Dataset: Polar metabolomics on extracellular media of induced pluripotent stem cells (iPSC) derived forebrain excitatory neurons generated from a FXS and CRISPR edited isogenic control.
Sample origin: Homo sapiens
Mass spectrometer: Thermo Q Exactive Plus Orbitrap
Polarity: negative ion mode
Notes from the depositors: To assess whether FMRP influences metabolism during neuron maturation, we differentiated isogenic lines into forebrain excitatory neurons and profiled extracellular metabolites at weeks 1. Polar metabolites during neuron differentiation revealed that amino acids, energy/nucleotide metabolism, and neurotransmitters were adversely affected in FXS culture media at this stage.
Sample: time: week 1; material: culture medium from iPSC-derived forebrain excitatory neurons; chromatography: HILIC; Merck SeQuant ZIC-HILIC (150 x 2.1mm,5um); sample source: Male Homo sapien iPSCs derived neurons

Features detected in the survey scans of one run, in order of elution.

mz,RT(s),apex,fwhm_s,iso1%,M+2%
218.068,752,3.3e4,7,-,-
83.013,752,2.9e4,77,-,-
190.062,752,2.9e4,10,-,-
94.040,752,2.9e4,12,-,-
176.082,752,2.9e4,13,-,-
178.061,754,5.3e4,19,-,-
135.019,754,4.7e4,10,-,-
217.073,754,4.1e4,7,-,-
76.003,754,3.6e4,10,-,-
170.046,754,3.5e4,12,-,-
220.084,754,3.1e4,6,-,-
71.012,754,2.9e4,38,-,-
121.028,755,1.9e5,26,-,-
238.128,755,5.2e4,32,-,-
331.184,755,5.2e4,16,-,-
104.034,755,5.0e4,71,-,-
211.097,755,4.5e4,46,-,-
314.190,755,4.3e4,19,-,-
188.093,755,3.1e4,13,-,-
191.019,755,3.0e4,27,-,-
236.105,755,3.5e4,33,-,-
146.965,757,1.4e5,42,-,-
185.090,757,1.2e5,22,-,-
154.946,757,1.1e5,75,-,-
219.066,757,1.0e5,25,-,-
263.125,757,9.5e4,17,-,-
319.064,757,9.0e4,15,-,-
259.059,757,4.1e4,27,-,-
395.251,757,3.9e4,14,18,-
165.018,757,3.7e4,54,-,-
167.107,757,3.3e4,51,-,-
98.035,757,3.2e4,19,-,-
243.081,757,7.1e4,26,-,-
313.186,758,2.9e5,21,-,-
230.076,758,1.4e5,22,-,-
170.996,758,1.4e5,75,-,-
203.088,758,1.3e5,26,-,-
125.899,758,6.0e4,12,-,-
115.920,758,5.4e4,30,-,-
265.057,758,5.7e4,21,-,-
283.074,758,3.1e4,29,-,-
134.046,759,2.5e5,6,-,-
235.121,759,1.7e5,89,-,-
151.117,759,9.6e4,14,-,-
291.055,759,5.0e4,19,-,-
139.006,759,3.7e4,33,-,-
146.094,759,3.6e4,16,-,-
110.071,759,3.1e4,56,-,-
277.057,759,3.0e4,19,-,-
96.968,761,2.1e5,109,-,-
128.034,761,2.1e5,25,-,-
159.893,761,4.1e4,104,-,-
123.901,762,1.6e5,82,-,-
221.154,762,6.6e4,69,-,-
165.074,762,3.7e4,22,-,-
100.932,764,7.0e4,22,-,-
107.933,765,6.4e4,96,-,-
105.935,767,1.3e5,88,-,-
294.179,767,4.0e4,30,-,-
176.046,768,4.3e4,14,-,-
125.899,770,5.2e4,10,-,-
158.046,771,9.0e4,29,-,-
199.062,771,6.0e4,43,-,-
155.035,771,5.3e4,45,-,-
137.046,771,4.1e4,16,-,-
170.046,771,3.8e4,26,-,-
267.100,771,3.4e4,4,-,-
207.088,771,3.2e4,12,-,-
134.071,772,5.1e4,13,-,-
228.932,772,4.0e4,17,-,-
218.068,772,3.5e4,13,-,-
148.062,772,3.1e4,7,-,-
112.984,774,3.2e4,12,-,-
134.046,775,2.4e5,19,-,-
75.007,775,1.3e5,33,-,-
196.935,775,3.5e4,14,-,-
98.035,775,3.4e4,10,-,-
115.050,775,3.0e4,13,-,-
111.019,777,2.3e5,29,-,-
188.057,777,8.2e4,14,-,-
183.067,777,7.2e4,29,-,-
199.073,777,5.9e4,13,-,-
115.029,777,3.8e4,19,-,-
190.062,777,3.6e4,22,-,-
246.930,777,3.1e4,14,-,-
140.977,777,3.0e4,23,-,-
212.057,777,3.0e4,7,-,-
115.014,777,3.0e4,10,-,-
164.065,777,2.9e4,13,-,-
239.105,778,4.1e4,18,-,-
147.055,778,3.2e4,17,-,-
262.908,778,3.0e4,14,-,-
87.044,780,2.1e5,52,-,-
114.935,780,4.8e4,96,-,-
128.034,781,2.1e5,77,-,-
126.055,781,1.7e5,107,-,-
227.108,781,4.1e4,4,-,-
127.075,781,3.6e4,6,-,-
172.957,783,3.0e5,77,-,-
212.057,783,3.5e4,12,-,-
406.903,784,3.0e4,27,-,-
293.063,784,4.5e4,26,-,-
341.192,785,5.6e4,16,10,-
176.082,785,4.2e4,13,-,-
139.006,785,3.2e4,35,-,-
341.109,785,3.1e4,29,-,-
158.054,785,3.0e4,13,-,-
108.019,787,1.8e5,13,-,-
156.077,787,1.4e5,23,-,-
193.035,787,1.1e5,29,-,-
132.085,787,7.9e4,22,-,-
134.071,787,7.1e4,9,-,-
117.020,787,7.1e4,10,-,-
138.030,787,6.0e4,27,-,-
132.019,787,5.2e4,10,-,-
162.030,787,4.9e4,26,-,-
177.041,787,4.5e4,13,-,-
135.019,787,4.4e4,12,-,-
137.046,787,4.0e4,12,-,-
100.003,787,4.0e4,23,-,-
98.035,787,3.7e4,12,-,-
115.014,787,3.7e4,9,-,-
93.045,787,3.6e4,29,-,-
84.019,787,3.4e4,9,-,-
173.111,787,3.4e4,10,-,-
196.057,787,3.2e4,13,-,-
369.186,787,3.0e4,19,-,-
188.093,787,3.0e4,13,-,-
123.030,787,3.0e4,12,-,-
94.040,787,3.0e4,26,-,-
116.024,788,1.0e5,13,-,-
213.084,788,8.6e4,29,-,-
94.003,788,7.1e4,12,-,-
207.088,788,4.7e4,6,-,-
269.055,788,4.0e4,32,-,-
143.035,788,3.9e4,10,-,-
182.046,788,3.1e4,17,-,-
220.084,788,3.1e4,14,-,-
139.014,788,3.0e4,7,-,-
126.935,790,2.9e5,6,-,-
134.046,790,2.5e5,16,-,-
258.082,790,1.7e5,17,10,-
235.079,790,1.1e5,30,3,-
174.101,790,7.8e4,22,-,-
391.180,790,6.3e4,19,22,-
155.065,790,3.9e4,29,-,-
369.198,791,3.0e5,16,15,1
178.059,791,1.4e5,25,-,-
91.021,791,1.3e5,376,-,-
263.125,791,1.0e5,23,10,-
347.216,791,4.2e4,11,9,-
241.092,791,3.5e4,18,-,-
136.098,791,2.9e4,17,-,-
179.124,793,1.4e5,23,-,-
384.193,793,3.7e4,17,-,-
211.097,793,3.0e4,6,-,-
173.096,794,3.5e4,19,-,-
385.163,794,3.3e4,16,-,-
391.168,794,3.2e4,17,-,-
125.899,796,5.4e4,13,-,-
239.040,796,3.5e4,25,-,-
404.105,796,3.0e4,26,-,-
229.062,797,8.8e4,25,-,-
301.051,797,5.7e4,29,-,-
173.957,797,3.8e4,58,-,-
96.959,797,3.3e4,54,-,-
220.084,797,3.1e4,6,-,-
121.028,798,2.0e5,16,-,-
111.019,800,2.2e5,7,-,-
253.077,800,7.7e4,27,-,-
147.030,800,6.7e4,13,-,-
199.073,800,4.2e4,7,-,-
212.057,800,4.0e4,10,-,-
119.035,800,3.7e4,10,-,-
149.054,800,3.5e4,19,-,-
218.104,800,3.0e4,7,-,-
211.073,801,5.1e4,32,-,-
215.093,801,3.8e4,9,-,-
115.029,801,3.5e4,7,-,-
182.046,801,3.0e4,9,-,-
219.088,801,2.9e4,7,-,-
125.899,803,3.6e4,7,-,-
134.046,806,2.3e5,17,-,-
175.062,811,2.7e5,32,-,-
107.024,811,2.6e5,9,-,-
111.019,811,2.6e5,17,-,-
81.044,811,2.4e5,174,-,-
93.008,811,2.4e5,9,-,-
124.051,811,2.2e5,22,-,-
149.046,811,2.1e5,9,-,-
189.078,811,2.0e5,19,-,-
187.062,811,2.0e5,19,-,-
172.062,811,1.8e5,32,-,-
160.051,811,1.7e5,19,-,-
202.073,811,1.6e5,33,-,-
173.046,811,1.5e5,20,-,-
146.035,811,1.4e5,32,-,-
177.077,811,1.4e5,19,-,-
133.040,811,1.4e5,19,-,-
144.056,811,1.4e5,32,-,-
